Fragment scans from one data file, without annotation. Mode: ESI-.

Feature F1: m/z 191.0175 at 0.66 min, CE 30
> 57.033 3
> 85.027 21
> 87.006 26
> 102.946 2
> 111.006 100
> 117.017 2
> 129.016 5
> 154.996 3
> 173.005 4
> 191.017 10

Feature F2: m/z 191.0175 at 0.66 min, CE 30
> 57.033 3
> 59.012 2
> 72.990 2
> 85.027 22
> 87.006 25
> 102.946 8
> 111.006 100
> 117.016 3
> 129.016 5
> 146.896 3
> 146.936 2
> 154.995 4
> 162.890 4
> 173.006 6
> 191.017 9

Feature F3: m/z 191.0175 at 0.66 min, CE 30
> 59.012 2
> 72.991 2
> 73.027 3
> 85.027 23
> 87.006 22
> 87.923 3
> 102.946 20
> 111.006 100
> 117.017 4
> 129.016 6
> 146.895 7
> 146.936 5
> 154.995 5
> 162.891 8
> 173.005 7
> 191.017 10

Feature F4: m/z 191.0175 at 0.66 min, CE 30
> 57.032 3
> 58.957 2
> 72.991 2
> 73.027 3
> 85.027 21
> 87.006 22
> 87.923 3
> 96.860 2
> 102.946 29
> 111.006 100
> 117.016 4
> 129.016 6
> 146.896 7
> 146.936 6
> 154.996 6
> 162.890 8
> 173.006 6
> 191.017 9

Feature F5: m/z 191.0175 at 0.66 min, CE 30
> 85.027 25
> 87.006 25
> 87.923 4
> 102.946 38
> 111.006 100
> 117.017 4
> 129.017 8
> 146.896 10
> 146.935 8
> 154.995 5
> 162.890 11
> 173.006 6
> 191.018 10

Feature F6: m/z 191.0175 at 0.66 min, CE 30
> 85.027 23
> 87.006 23
> 87.923 4
> 102.946 47
> 111.006 100
> 117.016 3
> 129.016 6
> 146.896 10
> 146.936 8
> 154.995 4
> 162.890 12
> 173.006 6
> 191.017 9

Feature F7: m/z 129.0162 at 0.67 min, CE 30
> 73.048 20
> 85.027 100

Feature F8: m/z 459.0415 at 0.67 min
> 133.012 100
> 134.014 3

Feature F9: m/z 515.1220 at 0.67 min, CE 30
> 111.006 77
> 173.006 100

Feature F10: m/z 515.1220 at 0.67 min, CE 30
> 72.582 41
> 96.861 83
> 111.006 59
> 173.005 100

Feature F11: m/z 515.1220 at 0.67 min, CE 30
> 111.006 60
> 173.006 100

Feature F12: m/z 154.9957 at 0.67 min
> 129.016 6
> 133.012 100
> 134.014 3
> 154.996 15

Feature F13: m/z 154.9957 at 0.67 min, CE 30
> 67.017 10
> 83.011 61
> 111.006 100
> 154.996 5

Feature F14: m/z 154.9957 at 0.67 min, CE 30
> 67.017 9
> 83.011 53
> 111.006 100
> 154.996 5

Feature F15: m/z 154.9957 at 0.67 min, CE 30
> 67.017 9
> 83.011 56
> 111.006 100
> 154.996 5

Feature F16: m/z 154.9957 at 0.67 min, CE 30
> 67.017 10
> 83.011 55
> 111.006 100
> 154.996 6

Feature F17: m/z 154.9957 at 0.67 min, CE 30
> 67.016 7
> 83.011 56
> 111.006 100
> 154.996 6

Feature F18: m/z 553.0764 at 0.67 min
> 207.048 20
> 459.042 12
> 460.042 3
> 515.122 100
> 516.125 17
> 517.127 6
> 553.077 23

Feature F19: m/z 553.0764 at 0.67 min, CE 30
> 72.582 65
> 96.860 100
> 210.962 55

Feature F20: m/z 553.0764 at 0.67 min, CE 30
> 96.859 89
> 210.962 100

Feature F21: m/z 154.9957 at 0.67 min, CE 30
> 67.017 9
> 83.011 50
> 96.862 4
> 111.006 100
> 154.995 6

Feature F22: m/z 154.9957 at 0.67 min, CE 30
> 67.017 9
> 83.011 59
> 111.006 100
> 154.995 6

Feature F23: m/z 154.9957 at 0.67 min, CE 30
> 67.017 10
> 83.011 48
> 111.006 100

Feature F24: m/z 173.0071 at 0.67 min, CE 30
> 72.991 3
> 85.027 22
> 99.006 3
> 101.022 5
> 111.006 100
> 129.016 7
> 154.996 13
> 173.006 6

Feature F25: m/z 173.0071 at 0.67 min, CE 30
> 67.017 2
> 72.991 3
> 85.027 23
> 99.006 3
> 101.022 6
> 111.006 100
> 129.016 8
> 154.996 12
> 173.006 6

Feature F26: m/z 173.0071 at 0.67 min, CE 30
> 72.991 2
> 85.027 23
> 99.006 3
> 101.022 5
> 111.006 100
> 129.016 7
> 154.996 13
> 173.006 5

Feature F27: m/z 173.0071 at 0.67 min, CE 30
> 72.990 2
> 85.027 26
> 99.006 3
> 101.022 5
> 111.006 100
> 129.016 8
> 154.996 13
> 173.006 6

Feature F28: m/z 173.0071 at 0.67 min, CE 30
> 72.990 3
> 85.027 35
> 99.006 3
> 101.022 5
> 111.006 100
> 129.016 10
> 154.996 13
> 173.006 6

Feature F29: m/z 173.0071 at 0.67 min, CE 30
> 72.990 2
> 85.027 29
> 99.006 3
> 101.022 5
> 111.006 100
> 129.016 8
> 154.996 12
> 173.006 5

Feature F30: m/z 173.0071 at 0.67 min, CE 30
> 72.990 3
> 85.027 25
> 99.006 3
> 101.022 5
> 111.006 100
> 129.016 8
> 154.996 14
> 173.006 6

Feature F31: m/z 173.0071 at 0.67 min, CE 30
> 72.990 3
> 85.027 23
> 99.006 3
> 101.022 5
> 111.006 100
> 129.016 7
> 154.996 13
> 173.006 5

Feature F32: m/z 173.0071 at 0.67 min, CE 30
> 72.991 2
> 85.027 23
> 99.006 3
> 101.022 5
> 111.006 100
> 129.016 7
> 154.996 12
> 173.006 5

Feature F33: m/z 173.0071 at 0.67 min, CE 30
> 72.991 3
> 85.027 23
> 99.006 3
> 101.022 5
> 111.006 100
> 129.016 7
> 154.996 13
> 173.006 6

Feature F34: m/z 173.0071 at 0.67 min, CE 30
> 72.991 3
> 85.027 24
> 99.006 3
> 101.022 6
> 111.006 100
> 129.016 7
> 154.996 12
> 173.006 5

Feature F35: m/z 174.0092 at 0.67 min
> 129.016 6
> 133.012 100
> 134.014 3
> 154.996 15
> 174.009 14

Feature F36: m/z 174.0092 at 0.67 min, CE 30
> 72.991 2
> 85.027 9
> 86.030 17
> 100.009 3
> 101.022 2
> 102.025 4
> 111.006 21
> 112.010 100
> 130.020 7
> 155.999 16
> 174.009 7

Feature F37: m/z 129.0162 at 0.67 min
> 129.016 100

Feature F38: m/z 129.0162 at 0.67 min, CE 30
> 85.027 100
> 96.858 19
> 101.022 30
> 129.016 24

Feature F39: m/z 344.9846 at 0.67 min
> 129.016 2
> 133.012 39
> 154.996 6
> 173.007 100
> 174.009 5

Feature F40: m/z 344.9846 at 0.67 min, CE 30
> 111.006 100

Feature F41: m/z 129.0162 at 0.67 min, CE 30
> 85.027 100
> 96.862 16
> 99.006 10
> 101.022 29
> 129.017 17

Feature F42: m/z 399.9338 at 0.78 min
> 270.936 5
> 272.933 89
> 274.932 5
> 369.007 100
> 370.007 14
> 399.934 62

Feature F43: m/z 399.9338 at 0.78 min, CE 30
> 72.525 70
> 96.862 100
> 399.936 72

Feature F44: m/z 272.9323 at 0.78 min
> 270.936 5
> 272.933 100

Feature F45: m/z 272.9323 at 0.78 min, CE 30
> 72.731 8
> 96.860 11
> 116.926 100

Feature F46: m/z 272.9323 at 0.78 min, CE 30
> 72.253 13
> 96.859 22
> 116.926 100

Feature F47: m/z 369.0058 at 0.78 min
> 369.007 100

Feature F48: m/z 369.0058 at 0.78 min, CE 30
> 111.006 81
> 173.006 100
> 212.986 28

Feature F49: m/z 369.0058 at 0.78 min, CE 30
> 111.006 72
> 173.007 100

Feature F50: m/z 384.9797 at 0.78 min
> 329.950 3
> 331.947 43
> 332.948 7
> 384.980 100

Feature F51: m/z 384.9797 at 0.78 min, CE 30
> 85.027 9
> 96.858 10
> 111.006 81
> 129.016 7
> 154.995 15
> 173.006 100
> 228.964 6

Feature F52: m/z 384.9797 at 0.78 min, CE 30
> 85.027 8
> 96.859 15
> 111.006 61
> 154.996 11
> 173.006 100

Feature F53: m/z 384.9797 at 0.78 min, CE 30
> 85.027 10
> 111.006 76
> 129.016 6
> 154.996 12
> 173.006 100

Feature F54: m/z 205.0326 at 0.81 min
> 143.032 11
> 147.027 100
> 205.033 80

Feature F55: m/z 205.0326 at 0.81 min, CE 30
> 96.861 13
> 99.042 12
> 143.032 10
> 159.027 9
> 187.022 100

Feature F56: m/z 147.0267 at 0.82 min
> 143.032 11
> 147.027 100

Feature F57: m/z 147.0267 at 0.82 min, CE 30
> 85.027 55
> 129.016 100

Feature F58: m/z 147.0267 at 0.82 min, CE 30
> 96.862 53
> 129.016 100

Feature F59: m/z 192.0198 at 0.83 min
> 187.022 22
> 192.020 100

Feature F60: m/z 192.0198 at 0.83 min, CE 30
> 72.991 3
> 85.027 11
> 86.030 17
> 87.006 11
> 88.009 9
> 111.006 25
> 112.009 100
> 117.016 2
> 118.019 7
> 130.019 7
> 155.999 11
> 174.010 14
> 192.020 12

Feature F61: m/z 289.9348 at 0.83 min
> 147.027 2
> 191.018 100
> 192.020 5
> 203.017 5

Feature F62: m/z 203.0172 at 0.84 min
> 203.017 100

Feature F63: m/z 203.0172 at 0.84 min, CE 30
> 69.032 7
> 72.991 10
> 97.027 97
> 111.006 4
> 115.037 10
> 141.016 100
